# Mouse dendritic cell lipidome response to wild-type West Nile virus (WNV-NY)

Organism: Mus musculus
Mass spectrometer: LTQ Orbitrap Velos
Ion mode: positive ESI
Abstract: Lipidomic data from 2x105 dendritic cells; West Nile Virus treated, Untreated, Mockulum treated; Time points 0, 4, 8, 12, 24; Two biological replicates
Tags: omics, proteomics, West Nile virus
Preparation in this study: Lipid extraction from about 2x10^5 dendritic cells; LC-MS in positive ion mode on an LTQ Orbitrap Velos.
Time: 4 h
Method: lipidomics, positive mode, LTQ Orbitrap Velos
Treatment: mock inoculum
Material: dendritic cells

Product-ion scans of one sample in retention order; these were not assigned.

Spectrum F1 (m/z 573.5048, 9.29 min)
278.327 2
294.237 6
296.328 2
371.310 2
388.363 13
402.437 4
424.387 2
440.124 2
442.386 15
447.528 2
458.509 3
459.429 47
473.541 5
475.465 13
520.510 5
521.521 7
538.523 39
555.545 100
556.528 36
564.963 4

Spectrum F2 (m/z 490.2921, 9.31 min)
195.057 49
213.237 4
233.171 2
239.101 2
273.248 2
307.160 4
318.198 3
332.285 2
336.305 4
369.238 12
376.326 2
383.795 3
388.404 13
395.206 3
402.127 5
412.152 3
413.322 24
417.378 3
426.475 4
427.358 40
430.334 9
431.176 3
432.072 3
434.208 8
435.210 27
437.329 4
444.361 2
445.232 47
455.391 16
458.322 18
460.379 3
470.386 4
472.175 56
473.254 100
474.285 4
481.757 8

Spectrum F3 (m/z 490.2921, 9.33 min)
147.124 3
195.064 59
212.114 3
273.225 5
290.307 3
296.355 3
332.247 5
342.346 3
355.286 3
369.276 10
370.191 3
376.240 3
388.186 7
406.198 3
413.287 27
416.694 4
426.188 7
427.425 60
429.144 6
430.401 8
434.131 6
435.193 16
435.907 4
437.308 8
445.185 56
446.009 12
454.336 7
455.369 21
456.274 5
458.295 16
472.276 60
473.296 100
475.744 4
477.697 3
480.773 8
482.178 7

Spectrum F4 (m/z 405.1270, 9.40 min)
175.136 3
239.149 3
254.971 3
349.069 100
387.260 14

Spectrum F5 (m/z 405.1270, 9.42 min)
349.025 100
350.016 3
387.202 11

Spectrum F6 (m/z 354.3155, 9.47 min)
103.110 31
119.069 2
175.150 24
181.140 3
200.125 3
222.170 7
222.815 3
265.958 3
266.983 60
269.077 7
270.277 5
277.195 2
279.224 2
282.146 5
285.080 4
294.090 8
295.229 3
296.112 3
298.240 5
309.188 100
310.053 2
312.194 4
313.329 2
316.336 7
318.276 7
322.194 7
323.289 6
334.818 4
336.151 36
337.262 30

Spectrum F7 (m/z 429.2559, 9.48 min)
90.900 4
98.985 100
116.142 4
149.047 20
167.058 8
174.151 17
175.155 5
208.956 25
219.140 88
225.045 7
292.979 5
304.802 5
322.301 6
341.021 31
354.213 5
359.032 92
369.137 8
384.152 11
389.872 5
397.157 9
398.823 4
405.130 4

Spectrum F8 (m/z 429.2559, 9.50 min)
157.056 2
201.199 2
209.025 4
219.219 67
219.865 3
279.248 2
307.234 3
318.984 59
319.971 7
323.397 3
331.283 5
341.116 100
342.961 2
347.430 4
350.935 2
359.163 4
365.155 10
369.404 2
371.306 3
372.952 4
375.276 3
383.266 17
384.287 8
385.263 5
393.344 5
394.393 4
397.355 20
401.354 4
406.767 3
410.436 3
411.294 76
412.383 9
419.508 2
421.183 4

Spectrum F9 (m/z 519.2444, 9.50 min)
121.029 3
165.146 3
213.056 4
260.995 26
270.273 3
333.077 5
337.025 10
393.091 71
438.515 3
449.153 100
501.212 3

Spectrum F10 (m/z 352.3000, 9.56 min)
170.198 4
182.189 3
208.132 9
223.139 11
226.207 4
239.156 6
251.204 4
252.264 10
262.212 3
264.203 4
265.289 5
266.174 5
270.211 6
276.025 3
278.314 9
279.214 11
282.103 9
289.328 8
292.188 4
293.271 10
294.280 8
296.370 10
297.242 5
298.284 5
306.322 22
307.361 17
308.303 5
316.328 37
317.323 23
320.153 32
321.241 6
334.248 100
335.235 74
336.080 6
343.086 7
343.694 4

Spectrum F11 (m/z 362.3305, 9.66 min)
143.093 4
173.130 8
176.169 43
177.142 22
193.140 8
198.100 5
224.194 9
227.161 10
232.254 24
260.314 5
262.220 10
264.216 18
265.226 5
275.268 9
284.031 7
290.231 51
299.180 17
301.263 7
304.208 11
306.133 16
307.072 11
309.201 8
315.284 10
316.307 49
317.198 58
318.395 16
319.033 5
326.263 18
327.221 9
330.090 39
331.223 9
334.380 19
342.198 5
344.259 89
345.376 100
353.777 6

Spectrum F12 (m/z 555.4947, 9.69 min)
278.214 4
499.042 3
503.435 6
520.486 20
521.445 26
538.482 100

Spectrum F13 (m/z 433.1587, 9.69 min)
159.068 2
215.105 10
223.061 9
244.978 14
271.238 2
279.095 34
321.038 35
335.180 11
377.101 100
378.009 3
388.317 2
415.336 2
416.317 3

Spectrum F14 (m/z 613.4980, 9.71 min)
281.118 2
318.215 100
318.972 3
325.279 2
327.305 3
336.171 3
355.151 7
356.160 8
357.074 15
358.112 7
359.105 3
397.316 3
428.251 2
481.258 7
495.329 3
501.148 3
527.164 2
537.420 3
549.844 5
550.670 4
555.327 9
556.268 15
557.234 75
558.183 13
568.276 6
569.256 2
570.315 3
577.503 9
578.826 2
581.409 5
585.441 3
589.883 4
593.192 2
594.202 3
595.445 35
596.456 7

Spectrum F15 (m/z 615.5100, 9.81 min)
166.137 11
225.979 5
297.186 8
318.311 44
319.311 52
320.270 67
405.445 8
447.399 9
461.176 8
473.245 9
480.940 5
483.441 9
489.230 6
490.299 6
500.301 9
503.430 10
511.547 5
513.195 11
542.207 5
553.705 7
557.330 10
558.393 9
559.273 23
566.458 12
579.541 20
580.602 14
583.405 9
587.586 6
597.405 100
598.396 91
599.223 22
600.009 5
604.416 8
606.125 18
607.271 24
609.224 8

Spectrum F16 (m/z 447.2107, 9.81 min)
161.075 1
165.033 7
241.065 3
297.129 6
335.085 1
353.192 42
354.194 1
391.147 22
447.211 100

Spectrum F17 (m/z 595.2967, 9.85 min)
108.045 3
316.228 4
395.106 6
425.117 10
451.170 19
481.180 100
502.111 3
539.231 6

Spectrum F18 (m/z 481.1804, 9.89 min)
387.203 4
395.096 25
425.137 67
433.241 2
451.168 100

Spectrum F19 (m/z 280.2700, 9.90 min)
135.080 2
149.100 3
156.115 3
163.117 2
165.139 4
170.221 3
179.208 3
184.183 4
198.256 3
223.140 5
224.159 7
244.232 8
245.235 43
262.254 18
263.217 100
263.883 6

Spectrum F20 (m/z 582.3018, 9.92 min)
387.197 3
395.106 11
425.117 14
433.159 2
451.169 23
481.180 100

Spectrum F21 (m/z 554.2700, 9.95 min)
305.138 3
318.320 6
361.284 2
367.046 3
372.208 3
382.207 4
415.932 3
420.180 2
423.065 7
426.355 3
427.263 24
440.238 2
453.528 11
459.236 15
467.831 7
480.822 3
482.258 3
487.372 3
491.461 2
496.397 3
499.042 100
501.756 3
507.781 3
509.303 16
518.406 10
519.504 9
520.654 7
525.192 7
536.462 31
537.333 24
538.111 2
543.321 6
545.818 6

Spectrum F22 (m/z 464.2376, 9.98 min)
194.114 3
212.161 4
229.002 8
258.029 23
270.204 2
401.229 4
407.162 7
408.141 27
409.076 10
417.320 6
419.371 4
423.937 3
429.317 4
432.313 3
433.192 5
435.256 100
446.246 9
447.251 29
448.155 4

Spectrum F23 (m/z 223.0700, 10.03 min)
138.064 1
165.056 1
166.060 1
179.087 2
194.128 2
207.034 8
209.014 6
223.066 100

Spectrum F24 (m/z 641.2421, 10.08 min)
116.969 24
195.038 100
353.191 5
391.147 3
447.211 35

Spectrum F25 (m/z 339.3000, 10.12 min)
157.160 7
249.160 14
251.221 3
255.112 6
267.164 34
269.165 3
275.130 13
276.253 10
279.247 9
280.234 5
283.172 12
285.256 3
293.125 8
294.206 100
295.294 4
297.279 4
303.250 7
304.235 3
307.160 28
311.259 5
321.201 67
322.253 16

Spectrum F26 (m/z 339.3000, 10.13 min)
203.221 2
227.176 2
249.179 10
251.241 2
255.148 9
265.223 3
267.203 40
275.104 14
277.222 2
279.227 8
283.125 16
285.257 3
293.199 6
294.234 100
295.052 4
297.336 3
303.316 7
304.246 4
307.234 33
309.304 2
311.326 8
321.229 67
322.307 15

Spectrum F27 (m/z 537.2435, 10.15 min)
281.121 27
282.101 18
293.138 4
299.268 5
310.255 3
366.368 2
377.132 3
411.128 3
423.495 4
437.678 3
447.263 8
448.261 17
449.327 7
450.250 9
452.285 3
465.308 3
468.667 6
469.293 12
474.381 4
480.307 3
481.185 10
491.111 6
492.225 16
493.369 3
494.283 4
496.132 5
503.573 6
504.227 43
505.284 9
507.136 11
518.531 5
519.360 40
520.164 100
521.250 13
526.637 4
528.336 12

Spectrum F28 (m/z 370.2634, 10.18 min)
181.027 3
209.119 4
237.114 84
258.064 2
265.181 5
293.178 100
313.124 10
314.127 35
328.083 4
352.269 3

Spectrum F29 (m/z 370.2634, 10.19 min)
293.157 100
313.137 8
314.132 24
325.185 14

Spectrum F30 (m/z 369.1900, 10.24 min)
175.017 3
257.060 11
313.123 100
369.187 10
